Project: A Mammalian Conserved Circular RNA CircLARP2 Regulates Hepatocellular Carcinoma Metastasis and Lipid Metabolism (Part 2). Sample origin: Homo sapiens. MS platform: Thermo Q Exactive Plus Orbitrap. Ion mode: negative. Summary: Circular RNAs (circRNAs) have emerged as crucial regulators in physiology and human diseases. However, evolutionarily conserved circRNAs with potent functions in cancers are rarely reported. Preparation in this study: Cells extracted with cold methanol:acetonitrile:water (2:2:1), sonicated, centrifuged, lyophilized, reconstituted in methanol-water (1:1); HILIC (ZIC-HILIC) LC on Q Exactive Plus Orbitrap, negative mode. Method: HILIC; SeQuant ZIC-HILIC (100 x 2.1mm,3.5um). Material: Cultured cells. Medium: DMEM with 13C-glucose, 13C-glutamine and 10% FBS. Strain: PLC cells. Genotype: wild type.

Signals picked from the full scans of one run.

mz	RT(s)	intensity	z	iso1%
395.244	213	1.1e7	1	24
194.082	217	2.0e7	1	11
827.003	218	1.4e6	1	54
394.296	223	6.0e6	1	25
146.923	224	1.2e6	-	-
266.103	228	4.9e6	1	13
269.131	232	4.9e6	1	15
360.275	234	2.6e6	1	20
277.181	236	1.2e6	1	21
239.067	237	1.5e6	1	13
233.154	239	3.9e7	1	16
509.336	242	1.6e6	1	30
277.144	246	4.9e6	1	18
422.328	254	2.4e6	1	28
315.254	259	3.1e6	1	18
221.154	259	2.1e6	1	16
312.909	263	1.7e6	-	-
222.841	265	2.1e6	-	-
295.228	265	1.9e6	1	19
250.145	267	4.6e6	1	15
298.145	267	2.2e6	1	22
192.929	270	2.3e6	-	-
174.956	270	1.3e6	-	-
284.877	274	2.1e6	-	-
328.904	275	2.0e6	-	-
396.891	275	2.4e6	1	7
130.944	276	7.7e6	-	-
297.243	278	3.2e6	1	20
538.315	280	4.5e6	1	29
550.355	280	1.2e6	-	-
541.325	281	7.7e6	1	26
525.343	281	1.8e6	1	34
551.359	281	1.7e6	1	57
553.365	281	1.6e6	1	37
555.372	281	1.2e6	1	18
515.309	281	1.8e6	1	27
523.336	281	1.5e6	-	-
527.349	281	1.5e6	1	18
265.148	282	1.6e7	-	-
333.135	282	1.8e6	1	14
266.151	282	2.0e6	1	7
295.228	283	1.2e6	1	24
450.262	285	2.1e6	1	26
453.273	285	1.4e6	1	30
311.202	286	8.9e6	1	23
297.243	288	2.5e6	1	22
295.228	289	1.9e6	1	18
527.288	289	1.3e6	1	33
524.278	289	2.0e6	1	35
541.325	290	9.9e6	1	26
538.315	290	5.4e6	1	31
553.365	290	2.3e6	1	32
551.358	290	2.1e6	1	56
549.352	290	1.4e6	-	-
550.355	290	1.4e6	-	-
555.372	290	1.4e6	1	16
609.312	290	1.4e6	1	26
591.341	290	2.7e6	1	27
588.331	290	2.3e6	1	34
347.171	291	8.7e6	1	17
301.166	291	3.7e6	1	11
567.340	294	3.6e6	1	27
564.330	294	2.5e6	1	30
450.262	294	5.1e6	1	26
453.272	294	3.4e6	1	26
500.278	294	1.8e7	1	31
503.288	294	8.9e6	1	28
568.265	294	2.4e6	1	32
571.276	294	1.2e6	1	35
524.278	296	6.1e6	1	33
527.288	296	3.2e6	1	31
356.187	297	2.7e6	1	21
591.341	298	4.7e6	1	26
588.331	298	3.2e6	1	32
479.288	298	1.2e6	1	28
476.278	298	2.2e6	1	25
299.259	300	1.4e6	1	20
500.278	302	3.8e7	1	31
503.288	302	1.7e7	1	30
568.265	302	5.1e6	1	32
571.275	302	2.4e6	1	30
636.253	302	1.9e6	1	36
600.203	302	1.8e6	1	37
567.340	303	7.6e6	1	26
564.330	303	4.5e6	1	31
555.340	303	1.4e6	1	26
529.325	304	1.5e6	1	29
309.174	306	1.3e6	1	15
476.278	306	7.5e6	1	25
479.288	306	4.5e6	1	25
299.259	308	4.1e6	1	18
509.336	310	1.3e6	1	28
555.340	312	1.8e6	1	29
299.259	313	2.4e6	1	22
316.948	314	3.2e6	-	-
180.973	314	1.8e6	-	-
384.935	314	1.7e6	1	8
311.169	314	2.6e6	1	20
198.931	314	1.9e6	-	-
622.299	314	1.3e6	1	30
452.923	314	1.3e6	1	10
619.289	314	1.2e6	1	35
248.960	314	4.2e6	-	-
526.294	314	1.2e6	1	31
553.374	317	5.6e6	-	-
356.186	317	5.0e6	1	23
554.377	317	3.4e6	-	-
559.394	317	1.3e6	1	8
611.328	317	1.2e6	-	-
543.341	317	7.9e6	1	29
540.331	317	7.6e6	1	30
555.381	317	5.5e6	1	32
557.387	317	3.6e6	1	15
552.371	317	3.6e6	-	-
551.367	317	3.5e6	-	-
550.364	317	2.8e6	-	-
549.361	317	1.9e6	-	-
548.357	317	1.6e6	-	-
353.200	318	1.8e6	-	-
112.985	319	7.6e6	-	-
284.877	320	1.6e6	1	25
312.909	320	1.2e6	-	-
200.859	320	1.2e6	-	-
502.294	321	1.3e6	1	35
526.294	322	1.9e6	1	33
452.278	323	4.6e6	1	27
455.288	323	2.0e6	1	31
397.226	323	1.7e6	1	21
583.403	325	2.2e6	1	30
578.386	325	1.4e6	-	-
577.383	325	1.3e6	-	-
705.331	325	1.2e6	1	30
569.356	326	2.2e7	1	28
566.346	326	1.6e7	1	33
637.344	326	3.1e6	1	33
581.396	326	2.4e6	1	53
634.334	326	2.2e6	1	37
579.390	326	2.0e6	-	-
580.393	326	1.6e6	-	-
585.410	326	1.2e6	1	19
112.985	326	5.2e6	-	-
465.300	328	3.2e6	1	31
623.368	328	1.4e6	1	41
543.341	328	3.2e7	1	28
540.331	328	3.0e7	1	29
555.380	328	2.2e7	1	33
553.374	328	2.2e7	-	-
557.387	328	1.5e7	1	17
552.371	328	1.5e7	-	-
551.367	328	1.4e7	-	-
554.377	328	1.3e7	-	-
550.364	328	1.1e7	-	-
549.361	328	6.9e6	-	-
548.357	328	6.0e6	-	-
559.394	328	4.6e6	1	7
546.351	328	3.0e6	-	-
547.354	328	2.9e6	-	-
480.310	328	2.2e6	-	-
483.320	328	2.0e6	1	29
493.353	328	1.6e6	1	49
495.360	328	1.5e6	1	30
491.347	328	1.2e6	-	-
611.328	329	2.3e6	1	35
621.361	329	1.5e6	-	-
608.318	329	1.8e6	1	45
234.010	329	2.1e6	1	13
655.422	329	1.2e6	1	45
478.294	330	7.0e6	1	29
481.304	331	4.8e6	1	25
546.281	331	1.3e6	1	29
248.960	331	3.4e6	-	-
316.948	331	2.5e6	1	6
384.935	331	1.3e6	1	7
112.985	331	6.4e6	-	-
396.891	331	1.3e6	1	8
452.278	333	2.7e7	1	27
455.288	333	1.3e7	1	27
465.321	333	6.4e6	-	-
467.328	333	6.3e6	1	33
464.318	333	4.4e6	-	-
463.315	333	4.4e6	-	-
469.335	333	3.9e6	1	17
466.325	333	3.7e6	-	-
462.312	333	3.5e6	-	-
461.308	333	2.3e6	-	-
460.305	333	2.2e6	-	-
523.275	333	1.6e6	1	31
458.298	333	1.3e6	-	-
471.341	333	1.2e6	1	12
520.265	333	3.3e6	1	28
588.253	333	1.2e6	1	27
495.348	333	4.0e6	1	35
569.356	335	3.4e7	1	28
566.346	335	2.4e7	1	31
581.396	335	4.0e6	1	52
637.344	335	3.9e6	1	33
583.403	335	3.5e6	1	31
579.390	335	3.0e6	-	-
634.334	335	2.7e6	1	32
580.393	335	2.6e6	-	-
